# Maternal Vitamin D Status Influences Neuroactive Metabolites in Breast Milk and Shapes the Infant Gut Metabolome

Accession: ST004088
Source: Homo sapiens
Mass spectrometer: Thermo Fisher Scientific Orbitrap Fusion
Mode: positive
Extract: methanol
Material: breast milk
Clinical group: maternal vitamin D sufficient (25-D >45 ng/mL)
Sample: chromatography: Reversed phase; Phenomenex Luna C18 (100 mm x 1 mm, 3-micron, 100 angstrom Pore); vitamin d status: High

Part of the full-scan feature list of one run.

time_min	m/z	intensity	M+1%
9.17	371.402	1.8e4	-
9.20	126.103	3.2e4	-
9.21	142.097	1.4e4	-
9.22	371.368	2.4e4	-
9.22	371.353	2.0e4	-
9.24	113.071	1.7e4	-
9.26	173.081	1.3e4	-
9.29	371.282	1.6e4	-
9.32	140.082	3.2e4	-
9.33	238.130	2.6e4	-
9.33	111.092	2.5e4	-
9.36	316.212	1.5e4	-
9.40	184.097	1.4e4	-
9.43	196.126	2.9e4	-
9.43	180.096	1.4e4	-
9.43	217.105	3.1e4	-
9.43	202.107	2.3e4	-
9.43	319.035	1.7e4	-
9.44	371.263	2.3e4	-
9.44	371.401	1.6e4	-
9.45	158.036	2.2e4	-
9.45	372.332	1.7e4	-
9.46	414.357	3.1e4	29
9.49	371.301	9.8e4	20
9.50	369.319	2.0e4	-
9.52	371.366	2.4e4	-
9.52	158.096	1.9e4	-
9.55	325.994	1.4e4	-
9.56	280.997	1.5e4	-
9.57	173.081	1.5e4	-
9.60	371.401	1.6e4	-
9.61	187.960	1.4e4	-
9.62	371.374	1.4e4	-
9.64	371.227	1.7e4	-
9.70	371.283	1.5e4	-
9.71	246.170	3.5e4	-
9.71	300.521	3.2e4	55
9.71	371.265	2.3e4	-
9.76	372.332	2.0e4	-
9.77	384.114	4.7e4	18
9.84	298.097	6.0e4	16
9.87	371.301	1.1e5	-
9.87	371.259	1.6e4	-
9.89	185.128	2.3e4	-
9.89	371.267	2.1e4	-
9.92	372.332	2.3e4	-
9.92	371.366	2.7e4	-
9.94	294.183	3.8e4	-
9.98	371.401	1.8e4	-
9.99	316.212	3.1e4	-
10.01	369.318	1.4e4	-
10.02	436.255	1.6e4	-
10.04	551.318	3.8e4	-
10.04	371.262	2.5e4	-
10.05	276.163	6.1e4	29
10.06	197.067	4.4e4	-
10.06	372.332	1.7e4	-
10.10	371.278	1.3e4	-
10.11	371.226	1.7e4	-
10.12	195.113	1.4e4	-
10.13	524.546	1.9e4	-
10.14	372.332	1.6e4	-
10.15	524.296	3.1e4	-
10.16	524.045	2.5e4	-
10.18	371.348	1.7e4	-
10.19	371.260	1.5e4	-
10.20	371.362	1.7e4	-
10.23	371.344	2.0e4	-
10.24	372.303	1.6e4	-
10.27	371.293	2.4e4	-
10.28	369.319	1.7e4	-
10.28	173.081	1.3e4	-
10.28	371.301	8.8e4	-
10.30	371.366	2.1e4	-
10.31	277.105	1.3e4	-
10.32	181.072	4.3e4	-
10.34	371.301	9.1e4	-
10.34	261.131	7.8e4	10
10.34	256.175	6.7e4	15
10.34	242.011	2.1e4	-
10.34	133.086	1.6e4	-
10.37	135.102	2.2e4	-
10.37	371.402	1.5e4	-
10.38	372.303	1.8e4	-
10.38	244.011	1.3e4	-
10.41	372.332	1.8e4	-
10.48	253.128	1.6e4	-
10.48	371.229	1.8e4	-
10.51	467.261	6.1e4	50
10.53	371.301	1.1e5	-
10.53	371.293	3.0e4	-
10.54	372.332	1.9e4	-
10.54	298.186	1.4e4	-
10.56	254.196	1.5e4	-
10.57	209.138	2.7e4	-
10.58	372.303	2.1e4	-
10.58	179.064	1.4e4	-
10.64	371.349	1.6e4	-
10.64	371.260	1.6e4	-
10.64	323.170	1.5e4	-
10.65	371.267	1.4e4	-
10.67	368.228	1.5e4	-
10.69	371.263	2.5e4	-
10.69	372.333	1.4e4	-
10.72	371.301	1.0e5	22
10.73	371.366	2.3e4	-
10.74	371.398	1.3e4	-
10.74	413.141	2.8e4	-
10.74	371.340	2.4e4	-
10.76	268.175	1.5e4	-
10.77	223.118	1.8e4	-
10.78	371.401	1.5e4	-
10.80	372.301	1.7e4	-
10.82	371.260	1.7e4	-
10.83	371.266	2.0e4	-
10.85	371.295	3.5e4	-
10.86	301.205	4.5e4	-
10.86	371.366	2.0e4	-
10.87	371.228	1.5e4	-
10.89	284.178	9.5e4	9
10.89	305.157	8.8e4	15
10.89	321.131	2.1e4	-
10.90	247.144	7.2e4	14
10.92	372.304	1.8e4	-
10.94	466.279	2.1e4	-
10.97	371.369	1.6e4	-
10.98	372.332	1.5e4	-
10.99	465.610	5.0e4	69
11.00	371.402	1.6e4	-
11.00	371.365	2.1e4	-
11.01	386.231	2.2e4	45
11.01	371.263	2.1e4	-
11.02	371.301	9.5e4	-
11.02	325.697	2.0e4	-
11.02	371.228	1.6e4	-
11.04	373.269	2.1e4	-
11.05	371.288	1.6e4	-
11.07	412.254	1.8e4	-
11.07	371.344	1.8e4	-
11.07	369.319	1.7e4	-
11.08	342.212	1.6e4	-
11.09	367.196	2.0e4	-
11.09	372.303	1.9e4	-
11.09	297.154	1.4e4	-
11.09	238.180	1.4e4	-
11.10	384.222	1.4e4	-
11.13	371.266	1.5e4	-
11.16	253.165	5.0e4	13
11.16	298.222	4.2e4	-
11.16	371.262	2.0e4	-
11.18	572.830	1.5e4	-
11.24	184.961	3.4e4	-
11.24	636.358	3.1e4	107
11.24	572.329	2.9e4	-
11.24	430.888	2.8e4	-
11.24	232.980	2.2e4	-
11.24	414.366	2.1e4	-
11.24	133.975	2.1e4	-
11.24	371.400	2.0e4	-
11.24	521.118	1.9e4	-
11.24	269.138	1.7e4	-
11.24	299.258	1.6e4	-
11.24	159.962	1.4e4	-
11.24	243.123	1.4e4	-
11.24	594.157	1.4e4	-
11.24	224.067	1.3e4	-
11.25	198.185	2.6e4	-
11.25	369.300	2.3e4	-
11.25	273.185	1.8e4	-
11.25	393.290	1.7e4	-
11.25	380.254	1.6e4	-
11.25	201.976	1.5e4	-
11.26	176.013	1.7e4	-
11.26	100.014	1.3e4	-
11.27	158.003	7.9e4	-
11.27	137.988	7.7e4	-
11.27	365.157	6.0e4	-
11.27	200.972	5.9e4	-
11.27	117.960	5.8e4	-
11.27	111.968	3.3e4	-
11.27	354.136	3.3e4	-
11.27	204.967	3.2e4	-
11.27	209.094	2.8e4	-
11.27	516.237	2.7e4	-
11.27	126.972	2.3e4	-
11.27	341.181	2.3e4	-
11.27	120.024	1.8e4	-
11.27	198.128	1.7e4	-
11.27	174.112	1.6e4	-
11.27	173.081	1.5e4	-
11.27	118.032	1.5e4	-
11.27	175.096	1.4e4	-
11.27	208.025	1.3e4	-
11.28	223.096	2.4e4	-
11.28	593.157	2.4e4	-
11.28	174.953	2.2e4	-
11.28	331.231	2.2e4	-
11.28	246.161	1.3e4	-
11.28	428.891	1.3e4	-
11.28	172.956	7.1e4	-
